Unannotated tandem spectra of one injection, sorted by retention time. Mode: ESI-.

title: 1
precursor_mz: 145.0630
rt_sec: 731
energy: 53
mzs: [145.0634, 101.0732, 91.9921, 74.0249, 60.0016]
intensities: [1000, 580, 493, 398, 271]

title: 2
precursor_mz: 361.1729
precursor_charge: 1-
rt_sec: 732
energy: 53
mzs: [101.0729, 87.0569, 172.1096, 73.0411, 74.0250, 347.9611, 201.9393, 138.9896, 97.0416]
intensities: [1000, 988, 896, 825, 738, 729, 725, 693, 649]

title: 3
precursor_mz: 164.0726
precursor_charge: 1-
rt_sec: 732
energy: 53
mzs: [108.6702, 75.1518, 144.3366, 148.6088, 74.3509, 164.0733, 103.5659, 101.9915, 76.1583, 67.9586, 81.6082, 102.1547, 51.5964, 50.8642]
intensities: [1000, 899, 879, 878, 876, 869, 802, 796, 775, 750, 749, 716, 687, 660]

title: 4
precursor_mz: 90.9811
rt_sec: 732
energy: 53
mzs: [80.8021, 85.9902, 67.6001, 54.3133, 51.0450]
intensities: [1000, 917, 899, 860, 833]

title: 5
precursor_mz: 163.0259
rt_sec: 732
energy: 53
mzs: [91.9891, 107.1216, 152.9090, 79.0296, 71.9717]
intensities: [1000, 838, 757, 747, 643]

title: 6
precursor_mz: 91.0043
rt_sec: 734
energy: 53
mzs: [62.0447, 80.2633, 68.3501, 57.3760]
intensities: [1000, 960, 908, 875]

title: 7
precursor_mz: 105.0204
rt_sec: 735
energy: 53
mzs: [59.0138, 91.9925, 105.0204, 81.6187, 67.1889, 51.5528]
intensities: [1000, 436, 350, 142, 135, 118]

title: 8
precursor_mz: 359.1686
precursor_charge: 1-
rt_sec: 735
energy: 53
mzs: [359.1680, 73.0410, 131.0843, 201.1363, 288.6878, 334.7505, 228.1476, 283.3268, 152.9140, 140.9223, 56.0500]
intensities: [1000, 994, 562, 518, 432, 428, 416, 415, 394, 379, 302]

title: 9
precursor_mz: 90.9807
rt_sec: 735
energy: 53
mzs: [63.9488, 74.7889, 86.7111, 76.7207, 62.5477]
intensities: [1000, 920, 882, 818, 811]

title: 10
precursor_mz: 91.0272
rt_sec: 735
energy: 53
mzs: [80.3861, 65.9855, 85.9547, 52.2474, 54.3369, 53.2908]
intensities: [1000, 910, 845, 833, 804, 720]

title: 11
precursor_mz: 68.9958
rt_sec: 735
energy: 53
mzs: [51.9267]
intensities: [1000]

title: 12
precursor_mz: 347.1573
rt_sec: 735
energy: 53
mzs: [78.9593, 347.1567, 139.0863, 64.9379]
intensities: [1000, 238, 226, 139]

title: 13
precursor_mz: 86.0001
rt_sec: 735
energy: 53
mzs: [86.0002, 76.3060, 57.3396, 52.6659]
intensities: [1000, 151, 149, 143]

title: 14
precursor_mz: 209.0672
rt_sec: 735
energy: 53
mzs: [91.9916, 74.6488, 74.4658, 115.2197, 60.3298, 147.9850, 61.3474, 53.7586, 53.8491]
intensities: [1000, 652, 621, 614, 561, 558, 555, 551, 512]

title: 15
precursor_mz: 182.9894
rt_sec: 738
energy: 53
mzs: [68.9959, 112.9871]
intensities: [1000, 264]

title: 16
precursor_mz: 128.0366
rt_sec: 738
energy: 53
mzs: [128.0370, 91.9937, 95.0424, 91.9888, 101.1370, 56.9317]
intensities: [1000, 228, 185, 169, 155, 147]

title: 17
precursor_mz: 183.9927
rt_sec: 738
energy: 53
mzs: [68.9958, 69.9992, 113.9902, 91.9922, 112.9874, 63.0912]
intensities: [1000, 630, 311, 205, 160, 104]

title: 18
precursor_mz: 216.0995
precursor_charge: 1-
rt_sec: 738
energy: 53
mzs: [88.0413, 91.9923, 181.9740, 89.1200]
intensities: [1000, 833, 487, 449]

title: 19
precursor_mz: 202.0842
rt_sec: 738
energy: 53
mzs: [88.0410, 91.9891, 161.7172, 195.7421, 80.4171, 54.6359, 53.1797]
intensities: [1000, 636, 471, 369, 354, 317, 296]

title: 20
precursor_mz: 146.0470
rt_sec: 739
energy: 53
mzs: [102.0573, 91.9901, 114.9548, 61.0392, 56.0544]
intensities: [1000, 717, 645, 541, 512]

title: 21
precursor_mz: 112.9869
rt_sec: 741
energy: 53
mzs: [68.9958, 112.9871]
intensities: [1000, 42]

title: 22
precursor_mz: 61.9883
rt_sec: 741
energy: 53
mzs: [61.9883]
intensities: [1000]

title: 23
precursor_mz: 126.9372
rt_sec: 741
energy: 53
mzs: [82.9466, 91.9922, 63.5320]
intensities: [1000, 196, 77]

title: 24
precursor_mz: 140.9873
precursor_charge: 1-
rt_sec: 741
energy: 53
mzs: [105.0288, 80.4793, 74.4595, 71.5514, 65.1683, 82.4376, 50.4915]
intensities: [1000, 918, 807, 801, 730, 708, 646]

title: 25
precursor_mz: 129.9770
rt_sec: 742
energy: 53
mzs: [61.9883, 88.0413, 91.9927, 58.9328, 103.0109, 57.9442]
intensities: [1000, 153, 86, 67, 65, 52]

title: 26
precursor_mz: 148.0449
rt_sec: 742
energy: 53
mzs: [95.5285, 101.5097, 96.6212, 97.1877, 50.2731]
intensities: [1000, 996, 993, 979, 935]

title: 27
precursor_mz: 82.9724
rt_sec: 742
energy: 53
mzs: [66.9593, 74.0910, 63.8909]
intensities: [1000, 821, 723]

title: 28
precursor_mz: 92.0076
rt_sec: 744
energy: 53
mzs: [66.7747, 67.2887, 63.2612, 61.4479]
intensities: [1000, 886, 861, 774]

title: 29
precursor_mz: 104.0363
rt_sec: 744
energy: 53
mzs: [74.0250, 72.0091, 104.0367, 90.6299, 65.6043, 57.1811, 51.7977]
intensities: [1000, 509, 445, 87, 72, 66, 63]

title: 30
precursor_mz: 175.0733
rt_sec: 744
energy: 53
mzs: [88.0411, 145.0638, 134.3495, 93.6558, 100.5576, 121.1617, 57.8044, 156.7670, 56.4266]
intensities: [1000, 642, 195, 191, 187, 186, 182, 177, 155]

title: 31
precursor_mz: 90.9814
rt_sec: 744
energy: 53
mzs: [62.8349, 54.3591, 65.2108, 52.8362]
intensities: [1000, 873, 846, 732]

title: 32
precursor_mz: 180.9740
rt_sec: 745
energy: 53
mzs: [91.9897, 104.0102, 94.3258, 91.9950, 149.4494, 80.5396, 60.7103]
intensities: [1000, 675, 647, 636, 605, 601, 569]

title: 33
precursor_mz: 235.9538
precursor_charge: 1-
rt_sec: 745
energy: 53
mzs: [61.9884, 143.3728, 57.3834, 74.7529, 73.7852, 68.8828, 80.6125, 79.8813]
intensities: [1000, 64, 62, 62, 56, 55, 53, 52]

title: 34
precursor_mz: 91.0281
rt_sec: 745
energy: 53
mzs: [81.4755, 58.9480, 76.8815]
intensities: [1000, 973, 934]

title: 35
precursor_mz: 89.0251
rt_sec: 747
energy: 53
mzs: [89.0251, 80.8787, 87.0885, 85.9032]
intensities: [1000, 17, 14, 13]

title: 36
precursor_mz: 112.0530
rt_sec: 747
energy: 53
mzs: [112.0531, 80.2246, 54.6985, 74.9357, 104.7112, 100.0556]
intensities: [1000, 19, 18, 17, 17, 17]

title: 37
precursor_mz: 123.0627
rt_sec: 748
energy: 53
mzs: [77.0291, 75.0135, 123.0629, 59.7978, 71.1219, 60.6412, 59.4627, 50.1754, 64.6583]
intensities: [1000, 589, 512, 452, 409, 394, 371, 350, 339]

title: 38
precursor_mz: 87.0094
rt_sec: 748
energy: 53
mzs: [57.8281, 69.3136, 76.1546, 68.3009, 60.5740, 55.7445, 65.7173, 66.3633, 67.0248, 66.0083, 58.9178]
intensities: [1000, 951, 946, 940, 926, 920, 913, 887, 870, 861, 850]

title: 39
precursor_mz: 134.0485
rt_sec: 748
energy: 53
mzs: [134.0484, 107.0378, 116.0088, 91.9907]
intensities: [1000, 474, 371, 178]

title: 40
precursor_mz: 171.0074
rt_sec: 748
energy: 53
mzs: [78.9594, 91.9927, 65.6387, 145.3787, 76.4274, 82.2391, 54.7101, 58.5140, 57.5913, 60.0776, 66.5191, 61.4163]
intensities: [1000, 62, 55, 52, 52, 47, 45, 44, 44, 42, 40, 39]

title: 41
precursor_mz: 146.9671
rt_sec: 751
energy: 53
mzs: [61.9883]
intensities: [1000]

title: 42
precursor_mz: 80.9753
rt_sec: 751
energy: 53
mzs: [68.0566, 62.5702, 52.4251]
intensities: [1000, 828, 813]

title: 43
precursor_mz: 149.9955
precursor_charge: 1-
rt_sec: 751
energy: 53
mzs: [91.9906, 106.0063, 113.6050, 64.4807, 75.1497, 77.6086, 50.9714]
intensities: [1000, 681, 680, 674, 657, 628, 500]

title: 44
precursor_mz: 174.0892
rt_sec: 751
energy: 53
mzs: [131.0840, 91.9897, 164.1923]
intensities: [1000, 53, 30]

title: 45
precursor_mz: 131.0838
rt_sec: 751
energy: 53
mzs: [131.0837, 76.0527, 109.0236, 79.1623, 81.6557, 61.7565]
intensities: [1000, 684, 635, 590, 575, 538]

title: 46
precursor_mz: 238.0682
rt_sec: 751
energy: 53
mzs: [61.9884, 91.9894, 149.8948, 207.3162, 139.7589, 92.6225, 62.5767, 64.7540, 67.1639, 65.7947]
intensities: [1000, 127, 99, 89, 88, 75, 68, 67, 65, 65]

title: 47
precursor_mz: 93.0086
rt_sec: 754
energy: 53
mzs: [93.0103, 74.9596, 76.4790, 73.1972, 61.1565]
intensities: [1000, 675, 583, 537, 487]

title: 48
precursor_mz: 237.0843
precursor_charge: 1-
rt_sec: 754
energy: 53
mzs: [61.9884, 91.9906]
intensities: [1000, 35]

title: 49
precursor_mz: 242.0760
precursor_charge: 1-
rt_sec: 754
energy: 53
mzs: [131.0839, 174.0897, 130.0252, 108.9396, 100.8720, 84.9496]
intensities: [1000, 97, 95, 81, 81, 78]

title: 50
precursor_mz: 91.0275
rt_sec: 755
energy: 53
mzs: [73.9206, 71.7970, 54.2325, 51.8907]
intensities: [1000, 851, 731, 730]

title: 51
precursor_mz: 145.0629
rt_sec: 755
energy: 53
mzs: [91.9910, 112.2132]
intensities: [1000, 822]

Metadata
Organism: Mus musculus
Instrument: Thermo Q Exactive Orbitrap
Study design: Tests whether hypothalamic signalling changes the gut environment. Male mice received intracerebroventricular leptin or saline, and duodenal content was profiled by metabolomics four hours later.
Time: 4 h after injection
Material: duodenum intestinal content
Treatment: vehicle (saline)
Sample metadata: treatment group: Vehicle; chromatography: HILIC; Merck SeQuant ZIC-HILIC (150 x 2.1 mm, 5 µm)
Data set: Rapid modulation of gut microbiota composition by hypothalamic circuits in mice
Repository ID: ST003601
